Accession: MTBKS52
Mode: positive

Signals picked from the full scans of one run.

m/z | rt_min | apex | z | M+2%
128.955 | 0.66 | 1.4e1 | - | -
146.171 | 0.68 | 5.1e1 | - | -
129.141 | 0.68 | 1.6e1 | - | -
100.030 | 0.70 | 6.0e1 | - | -
416.890 | 0.70 | 5.0e1 | - | -
105.008 | 0.70 | 3.9e1 | - | -
556.867 | 0.71 | 5.7e1 | - | -
147.057 | 0.71 | 5.6e1 | - | -
755.848 | 0.71 | 5.5e1 | - | -
726.873 | 0.71 | 4.4e1 | - | -
445.840 | 0.71 | 4.3e1 | - | -
171.075 | 0.71 | 4.1e1 | - | -
482.867 | 0.71 | 4.0e1 | - | -
117.953 | 0.71 | 3.5e1 | - | -
753.869 | 0.71 | 3.1e1 | - | -
872.816 | 0.71 | 3.0e1 | - | -
156.021 | 0.71 | 1.8e1 | - | -
151.959 | 0.71 | 1.7e1 | - | -
216.924 | 0.71 | 1.5e1 | - | -
605.872 | 0.71 | 1.3e1 | - | -
677.830 | 0.71 | 1.1e1 | - | -
645.860 | 0.72 | 5.9e1 | - | -
110.268 | 0.72 | 5.5e1 | - | -
300.911 | 0.72 | 4.9e1 | - | -
582.908 | 0.72 | 4.9e1 | - | -
298.946 | 0.72 | 3.9e1 | - | -
900.797 | 0.72 | 3.6e1 | 1 | -
152.043 | 0.72 | 3.3e1 | - | -
816.808 | 0.72 | 2.7e1 | - | -
110.313 | 0.72 | 2.6e1 | - | -
133.002 | 0.72 | 2.5e1 | - | -
284.057 | 0.72 | 2.5e1 | - | -
354.947 | 0.72 | 2.1e1 | - | -
713.357 | 0.72 | 1.1e1 | - | -
757.848 | 0.73 | 4.5e1 | - | -
784.833 | 0.73 | 3.7e1 | - | -
787.814 | 0.73 | 3.2e1 | - | -
149.957 | 0.73 | 2.0e1 | - | -
617.858 | 0.74 | 1.8e1 | - | -
308.907 | 0.74 | 1.2e1 | - | -
134.053 | 0.85 | 5.6e1 | - | -
430.795 | 0.85 | 3.3e1 | - | -
177.072 | 0.87 | 5.1e1 | - | -
193.076 | 0.91 | 3.3e1 | - | -
867.276 | 0.92 | 5.6e1 | - | -
835.774 | 0.92 | 3.9e1 | - | -
152.063 | 0.93 | 5.6e1 | - | -
1049.335 | 0.93 | 4.6e1 | - | -
451.061 | 0.93 | 3.1e1 | - | -
673.187 | 0.94 | 5.8e1 | - | -
381.557 | 0.94 | 5.5e1 | - | -
134.050 | 0.94 | 5.2e1 | - | -
396.043 | 0.94 | 4.7e1 | - | -
805.205 | 0.94 | 4.1e1 | - | -
728.160 | 0.94 | 3.9e1 | - | -
712.199 | 0.94 | 3.6e1 | - | -
106.054 | 0.94 | 2.0e1 | - | -
499.121 | 0.95 | 3.1e1 | - | -
1201.239 | 0.96 | 5.1e1 | - | -
1085.152 | 0.96 | 1.5e1 | - | -
607.099 | 0.97 | 5.7e1 | - | -
501.037 | 0.97 | 4.0e1 | - | -
569.130 | 0.97 | 3.6e1 | - | -
1101.118 | 0.97 | 3.0e1 | - | -
143.040 | 0.98 | 2.6e1 | - | -
455.022 | 1.00 | 2.6e1 | - | -
174.896 | 1.01 | 3.6e1 | - | -
210.949 | 1.01 | 2.3e1 | - | -
105.114 | 1.01 | 1.7e1 | - | -
1119.053 | 1.01 | 1.1e1 | - | -
219.034 | 1.03 | 1.9e1 | - | -
212.852 | 1.03 | 1.7e1 | - | -
509.029 | 1.03 | 1.6e1 | - | -
630.957 | 1.03 | 9.1e0 | - | -
495.017 | 1.04 | 2.6e1 | - | -
843.145 | 1.04 | 2.0e1 | - | -
807.189 | 1.05 | 1.0e1 | - | -
439.032 | 1.05 | 9.2e0 | - | -
490.195 | 1.06 | 2.9e1 | - | -
738.170 | 1.06 | 2.4e1 | - | -
348.074 | 1.06 | 2.1e1 | - | -
776.119 | 1.06 | 1.8e1 | - | -
275.999 | 1.07 | 2.3e1 | - | -
844.141 | 1.07 | 8.5e0 | - | -
127.041 | 1.07 | 2.3e1 | - | -
145.055 | 1.07 | 1.5e1 | - | -
629.936 | 1.07 | 1.0e1 | - | -
231.000 | 1.08 | 2.8e1 | - | -
205.957 | 1.08 | 1.5e1 | - | -
149.071 | 1.09 | 1.1e1 | - | -
133.062 | 1.10 | 2.5e1 | - | -
189.044 | 1.11 | 2.2e1 | - | -
141.966 | 1.11 | 1.8e1 | - | -
157.019 | 1.14 | 3.9e1 | - | -
169.020 | 1.14 | 1.3e1 | - | -
131.052 | 1.14 | 1.0e1 | - | -
277.972 | 1.15 | 3.8e1 | - | -
123.050 | 1.15 | 3.4e1 | - | -
291.029 | 1.15 | 1.8e1 | - | -
165.061 | 1.16 | 3.9e1 | - | -
367.994 | 1.17 | 1.1e1 | - | -
130.971 | 1.17 | 1.0e1 | - | -
105.115 | 1.17 | 9.3e0 | - | -
139.042 | 1.18 | 1.6e1 | - | -
189.039 | 1.19 | 2.1e1 | - | -
111.013 | 1.20 | 1.1e1 | - | -
486.036 | 1.20 | 9.1e0 | - | -
384.084 | 1.20 | 8.7e0 | - | -
129.022 | 1.21 | 4.9e1 | - | -
543.142 | 1.21 | 4.8e1 | - | -
363.015 | 1.22 | 5.4e1 | - | -
165.063 | 1.22 | 3.6e1 | - | -
116.070 | 1.22 | 1.0e1 | - | -
705.126 | 1.22 | 1.0e1 | - | -
113.031 | 1.22 | 8.1e0 | - | -
325.050 | 1.23 | 5.2e1 | - | -
123.052 | 1.24 | 3.7e1 | - | -
451.994 | 1.24 | 1.3e1 | - | -
133.066 | 1.25 | 2.0e1 | - | -
147.035 | 1.25 | 1.6e1 | - | -
277.036 | 1.26 | 3.2e1 | - | -
215.026 | 1.26 | 2.3e1 | - | -
139.010 | 1.27 | 3.2e1 | - | -
175.029 | 1.27 | 2.0e1 | - | -
113.029 | 1.27 | 8.5e0 | - | -
201.962 | 1.30 | 9.5e0 | - | -
543.151 | 1.31 | 3.3e1 | - | -
184.080 | 1.32 | 1.5e1 | - | -
152.064 | 1.33 | 5.9e1 | - | -
136.068 | 1.33 | 5.0e1 | - | -
485.130 | 1.33 | 3.4e1 | - | -
308.105 | 1.33 | 3.1e1 | - | -
189.046 | 1.33 | 3.0e1 | - | -
101.029 | 1.33 | 2.0e1 | - | -
116.077 | 1.33 | 1.0e1 | - | -
124.043 | 1.34 | 3.7e1 | - | -
363.022 | 1.34 | 1.2e1 | - | -
161.096 | 1.34 | 5.5e1 | - | -
386.032 | 1.34 | 3.2e1 | - | -
113.968 | 1.34 | 2.0e1 | - | -
141.966 | 1.35 | 3.0e1 | - | -
111.009 | 1.36 | 1.6e1 | - | -
588.083 | 1.36 | 8.1e0 | - | -
382.092 | 1.39 | 2.2e1 | - | -
201.966 | 1.39 | 1.4e1 | - | -
276.001 | 1.39 | 1.2e1 | - | -
116.073 | 1.39 | 1.1e1 | - | -
102.057 | 1.40 | 1.4e1 | - | -
165.059 | 1.41 | 4.6e1 | 1 | -
115.041 | 1.41 | 1.4e1 | - | -
143.041 | 1.42 | 2.8e1 | - | -
307.043 | 1.42 | 2.4e1 | - | -
134.047 | 1.42 | 1.8e1 | - | -
141.966 | 1.43 | 2.9e1 | - | -
467.018 | 1.43 | 8.1e0 | - | -
308.107 | 1.44 | 2.2e1 | - | -
348.077 | 1.45 | 5.7e1 | - | -
104.056 | 1.45 | 3.8e1 | - | -
127.045 | 1.45 | 1.6e1 | - | -
113.970 | 1.46 | 1.9e1 | - | -
263.970 | 1.46 | 1.7e1 | - | -
118.094 | 1.47 | 1.3e1 | - | -
171.031 | 1.47 | 1.0e1 | - | -
464.985 | 1.48 | 1.9e1 | - | -
222.069 | 1.49 | 5.1e1 | - | -
461.980 | 1.49 | 3.8e1 | - | -
187.031 | 1.50 | 3.3e1 | - | -
123.012 | 1.50 | 3.0e1 | - | -
102.096 | 1.50 | 1.8e1 | - | -
431.036 | 1.50 | 1.6e1 | - | -
874.936 | 1.51 | 1.0e1 | - | -
435.978 | 1.51 | 1.6e1 | - | -
175.029 | 1.52 | 4.8e1 | - | -
248.042 | 1.52 | 2.3e1 | - | -
314.980 | 1.53 | 1.9e1 | - | -
133.062 | 1.53 | 1.5e1 | - | -
406.156 | 1.54 | 4.4e1 | - | -
263.963 | 1.54 | 3.0e1 | - | -
589.065 | 1.54 | 1.8e1 | - | -
175.114 | 1.54 | 1.5e1 | - | -
289.989 | 1.54 | 1.3e1 | - | -
229.159 | 1.56 | 5.3e1 | - | -
130.053 | 1.56 | 4.1e1 | - | -
115.045 | 1.56 | 1.1e1 | - | -
130.974 | 1.57 | 1.1e1 | - | -
102.093 | 1.61 | 1.7e1 | - | -
276.000 | 1.62 | 1.8e1 | - | -
261.054 | 1.62 | 8.2e0 | - | -
113.970 | 1.64 | 2.5e1 | - | -
228.980 | 1.64 | 2.2e1 | - | -
322.090 | 1.64 | 1.9e1 | - | -
143.036 | 1.64 | 1.3e1 | - | -
115.040 | 1.66 | 9.1e0 | - | -
292.147 | 1.67 | 1.2e1 | - | -
102.096 | 1.68 | 1.9e1 | - | -
170.084 | 1.68 | 1.3e1 | - | -
136.076 | 1.70 | 1.6e1 | - | -
127.041 | 1.70 | 1.2e1 | - | -
143.966 | 1.72 | 1.4e1 | - | -
170.092 | 1.73 | 1.0e1 | - | -
